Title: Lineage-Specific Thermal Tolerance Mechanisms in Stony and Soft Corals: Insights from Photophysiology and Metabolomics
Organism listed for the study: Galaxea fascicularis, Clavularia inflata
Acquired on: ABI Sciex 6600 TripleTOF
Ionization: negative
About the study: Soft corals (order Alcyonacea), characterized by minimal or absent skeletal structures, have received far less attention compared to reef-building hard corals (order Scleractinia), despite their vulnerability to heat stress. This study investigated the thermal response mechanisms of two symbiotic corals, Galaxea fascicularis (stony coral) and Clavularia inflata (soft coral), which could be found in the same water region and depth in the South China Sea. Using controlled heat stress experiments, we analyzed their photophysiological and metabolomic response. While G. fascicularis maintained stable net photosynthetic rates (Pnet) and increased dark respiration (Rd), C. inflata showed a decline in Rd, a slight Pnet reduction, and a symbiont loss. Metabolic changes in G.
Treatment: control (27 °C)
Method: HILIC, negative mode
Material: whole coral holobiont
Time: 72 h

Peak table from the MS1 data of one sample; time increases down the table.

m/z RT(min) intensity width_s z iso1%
125.023 0.74 1.5e4 5 - -
92.014 0.74 1.1e4 3 - -
114.935 0.74 9.9e3 9 - -
332.171 0.74 9.8e3 4 - -
225.088 0.74 9.7e3 3 - -
111.008 0.74 8.2e3 4 - -
334.101 0.74 7.7e3 4 - -
198.076 0.74 7.5e3 3 - -
292.081 0.74 7.0e3 11 - -
429.128 0.74 5.8e3 7 - -
409.309 0.75 3.8e4 4 1 29
207.113 0.75 2.8e4 3 - -
188.081 0.75 2.6e4 3 - -
808.508 0.75 2.4e4 3 - -
161.071 0.75 2.2e4 3 - -
286.989 0.75 2.1e4 5 - -
578.200 0.75 1.9e4 3 - -
524.274 0.75 1.9e4 6 - -
698.374 0.75 1.8e4 3 - -
245.056 0.75 1.5e4 6 - -
185.045 0.75 1.5e4 4 - -
343.093 0.75 1.4e4 5 - -
461.127 0.75 9.3e3 5 - -
447.183 0.75 8.5e3 4 - -
387.086 0.75 8.3e3 5 - -
335.087 0.75 7.9e3 10 - -
178.050 0.75 6.2e3 10 - -
410.119 0.75 6.1e3 3 - -
248.096 0.75 6.1e3 6 - -
273.085 0.75 5.2e3 3 - -
248.187 0.75 4.5e3 63 - -
660.481 0.77 3.9e4 3 - -
453.147 0.77 3.7e4 3 - -
422.254 0.77 1.9e4 3 - -
407.293 0.77 1.7e4 3 - -
113.024 0.77 1.6e4 9 - -
285.074 0.77 1.2e4 9 - -
241.000 0.77 1.2e4 4 - -
417.108 0.77 1.2e4 6 - -
201.067 0.77 1.0e4 5 - -
266.150 0.77 9.9e3 8 - -
489.159 0.77 9.8e3 3 - -
263.067 0.77 9.1e3 6 - -
444.121 0.77 8.9e3 6 - -
304.055 0.77 8.8e3 4 - -
208.023 0.77 8.2e3 10 - -
187.058 0.77 6.5e3 3 - -
300.105 0.77 6.4e3 8 - -
218.091 0.77 6.3e3 4 - -
502.310 0.77 5.9e3 3 - -
136.039 0.77 5.6e3 3 - -
437.116 0.77 5.0e3 5 - -
233.154 0.77 4.1e3 5 - -
182.045 0.78 3.9e4 4 1 18
87.008 0.78 3.6e4 9 - -
214.071 0.78 3.4e4 5 - -
343.157 0.78 3.4e4 10 1 17
476.276 0.78 3.2e4 4 - -
201.039 0.78 2.2e4 4 - -
255.063 0.78 2.2e4 5 - -
161.045 0.78 2.1e4 8 - -
251.052 0.78 2.0e4 4 - -
202.035 0.78 1.8e4 9 - -
330.215 0.78 1.7e4 4 - -
474.279 0.78 1.7e4 3 - -
184.060 0.78 1.6e4 5 - -
168.065 0.78 1.1e4 5 - -
290.032 0.78 1.1e4 5 - -
520.325 0.78 1.0e4 3 - -
320.086 0.78 8.2e3 5 - -
272.101 0.78 7.0e3 8 - -
379.079 0.78 4.0e3 3 - -
249.974 0.79 3.3e4 97 - -
428.245 0.79 3.0e4 3 - -
312.001 0.79 2.7e4 5 - -
256.996 0.79 2.4e4 4 - -
289.082 0.79 1.7e4 9 1 26
225.050 0.79 1.6e4 4 - -
154.050 0.79 1.6e4 5 - -
181.060 0.79 1.6e4 3 - -
195.040 0.79 1.4e4 10 - -
492.294 0.79 1.2e4 5 - -
604.422 0.79 1.2e4 3 - -
165.031 0.79 1.1e4 5 - -
304.100 0.79 1.0e4 11 - -
311.294 0.80 4.4e4 3 - -
302.272 0.80 3.7e4 3 - -
195.076 0.80 1.5e4 6 - -
210.022 0.80 1.1e4 8 - -
375.110 0.80 7.4e3 50 - -
311.085 0.80 7.4e3 4 - -
142.050 0.81 3.5e4 6 - -
364.114 0.81 3.4e4 6 - -
379.112 0.81 1.2e4 8 - -
207.043 0.81 1.2e4 8 - -
461.053 0.81 1.2e4 4 - -
463.052 0.81 1.1e4 3 - -
247.072 0.81 8.6e3 5 - -
581.206 0.81 7.8e3 3 - -
436.133 0.81 5.5e3 3 - -
